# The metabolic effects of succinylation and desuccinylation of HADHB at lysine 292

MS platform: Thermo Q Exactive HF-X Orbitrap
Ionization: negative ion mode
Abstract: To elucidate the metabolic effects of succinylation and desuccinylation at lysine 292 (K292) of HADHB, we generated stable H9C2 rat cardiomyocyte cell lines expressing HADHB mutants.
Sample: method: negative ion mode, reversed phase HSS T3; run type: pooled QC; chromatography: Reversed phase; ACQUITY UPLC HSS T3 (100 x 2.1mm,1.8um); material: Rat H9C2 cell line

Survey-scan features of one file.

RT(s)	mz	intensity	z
267	264.127	9.4e5	-
267	85.028	8.3e5	-
267	197.118	8.3e5	-
267	343.206	6.2e5	-
267	606.075	6.1e5	-
267	761.577	6.0e5	-
267	193.050	5.8e5	-
267	143.020	5.5e5	-
267	94.989	5.2e5	-
267	130.081	4.8e5	-
267	127.014	4.8e5	-
268	506.691	6.2e6	2
268	223.018	1.4e6	-
268	302.985	1.1e6	-
268	353.012	9.7e5	-
268	98.955	6.8e5	-
268	300.025	6.7e5	-
268	524.929	5.4e5	-
268	322.166	4.3e5	-
268	281.139	4.3e5	-
268	299.026	2.3e6	-
268	125.059	6.3e5	-
268	294.137	5.1e5	-
268	273.079	4.3e5	-
269	239.090	5.4e5	-
269	212.927	4.9e5	-
269	116.042	4.6e5	-
270	207.105	5.5e6	-
270	255.123	1.4e6	-
270	275.110	1.1e6	-
270	88.003	8.6e5	-
270	201.113	7.7e5	-
270	161.060	6.0e5	-
270	132.029	6.0e5	-
270	239.128	4.5e5	-
270	140.034	4.4e5	-
271	208.007	2.1e6	-
271	211.096	1.3e6	-
271	146.036	7.2e5	-
271	115.002	6.9e5	-
271	196.894	5.4e5	-
271	524.206	1.9e6	-
271	124.039	8.3e5	-
271	140.011	7.7e5	-
272	132.991	1.1e6	-
272	127.039	1.1e6	-
272	181.086	9.4e5	-
272	158.089	9.2e5	-
273	299.052	1.3e6	-
273	158.081	1.2e6	-
273	134.942	1.0e6	-
274	322.993	2.7e6	-
274	251.092	1.9e6	-
274	149.521	1.7e6	-
274	172.142	1.5e6	-
274	297.443	7.9e5	-
274	207.960	2.2e6	-
274	269.960	2.1e6	-
274	547.958	1.8e6	-
274	150.483	1.6e6	-
274	112.980	1.3e6	-
274	308.957	1.1e6	-
274	108.021	1.1e6	-
274	514.287	8.9e5	-
274	185.978	7.8e5	-
274	260.975	6.4e5	-
275	225.024	5.2e6	-
275	277.016	4.0e6	1
275	256.235	3.7e6	-
275	242.038	3.0e6	-
275	243.036	2.2e6	-
275	269.211	1.1e6	-
276	225.007	3.1e6	-
276	299.008	6.3e5	-
277	514.168	8.8e5	-
277	141.009	8.2e5	-
277	299.027	4.5e6	-
277	554.217	3.0e6	-
277	300.027	1.1e6	-
277	122.024	9.1e5	-
277	156.066	6.8e5	-
278	244.984	9.2e5	-
278	226.063	7.2e5	-
278	226.144	6.9e5	-
278	265.107	6.8e5	-
278	119.946	6.3e5	-
278	606.075	6.0e5	-
278	213.185	5.7e5	-
278	113.988	4.7e5	-
278	193.085	4.3e5	-
279	322.166	1.0e6	-
279	131.090	9.0e5	-
279	434.130	7.7e5	-
279	179.070	6.5e5	-
279	283.154	6.3e5	-
279	111.080	5.6e5	-
280	155.070	2.7e6	-
280	316.158	1.8e6	-
280	223.095	1.5e6	-
280	269.139	1.4e6	-
280	720.868	9.8e5	2
280	140.011	8.3e5	-
280	153.055	6.5e5	-
280	215.032	6.0e5	-
280	280.981	5.9e5	-
280	189.113	3.6e6	-
280	168.102	2.1e6	-
280	208.983	1.3e6	-
280	229.061	9.3e5	-
280	191.055	5.7e5	-
280	253.092	5.7e5	-
280	101.019	5.2e5	-
280	140.034	4.6e5	-
281	177.055	4.7e6	1
281	171.085	9.8e5	-
281	144.065	7.1e5	-
281	259.118	5.7e5	-
281	524.929	5.6e5	-
282	219.106	2.7e6	-
282	415.093	2.7e6	-
282	391.051	1.8e6	-
282	151.061	1.2e6	-
282	133.065	1.1e6	-
282	453.050	9.7e5	-
282	146.982	7.4e5	-
282	371.063	6.4e5	-
282	506.691	6.2e5	-
282	128.040	5.4e5	-
282	393.047	5.3e5	-
282	164.836	4.3e5	-
282	207.078	4.3e5	-
283	253.106	6.2e6	1
283	431.068	2.9e6	-
283	369.067	1.2e6	-
283	117.034	1.2e6	-
283	245.139	8.3e5	-
283	169.050	7.1e5	-
283	283.117	5.9e5	-
283	505.987	5.9e5	-
283	98.955	5.1e5	-
283	236.078	4.8e5	-
283	168.030	3.2e6	-
283	139.112	1.3e6	-
283	255.123	1.1e6	-
283	291.061	7.8e5	-
283	147.029	6.8e5	-
283	256.994	6.7e5	-
283	231.124	6.6e5	-
283	273.134	6.1e5	-
283	111.044	5.6e5	-
284	211.134	3.1e6	1
284	277.107	2.1e6	-
284	271.154	1.2e6	-
284	318.589	7.2e5	-
284	108.901	5.7e5	-
284	188.100	4.4e5	-
285	281.140	1.6e6	-
285	229.144	9.5e5	-
285	460.211	7.5e5	-
285	236.095	6.2e5	-
285	342.148	6.1e5	-
285	339.144	5.8e5	-
286	253.143	2.3e6	-
286	96.921	5.1e5	-
286	180.029	2.4e6	-
286	212.927	5.0e5	-
286	285.171	4.4e5	-
286	239.090	4.3e5	-
287	187.133	4.2e6	-
287	142.019	2.1e6	-
287	279.124	1.7e6	-
287	198.040	5.2e5	-
287	207.068	5.1e5	-
287	243.160	4.5e5	-
287	146.024	4.2e5	-
288	163.075	1.2e6	-
288	345.154	8.1e5	-
288	272.186	5.3e5	-
288	96.976	4.3e5	-
289	299.027	3.7e6	-
289	492.124	2.0e6	-
289	340.122	1.8e6	1
289	160.841	9.9e5	-
289	300.026	8.8e5	-
289	302.533	7.3e5	-
289	176.935	7.2e5	-
289	272.088	6.0e5	-
289	546.247	4.5e5	-
289	285.033	3.3e6	-
289	294.480	1.0e6	-
289	223.083	9.3e5	-
289	192.958	7.7e5	-
289	115.003	6.9e5	-
289	127.112	5.5e5	-
289	191.107	4.2e5	-
290	193.099	2.0e6	-
290	132.029	6.0e5	-
290	174.946	5.9e5	-
291	241.038	3.3e6	1
291	287.139	2.4e6	-
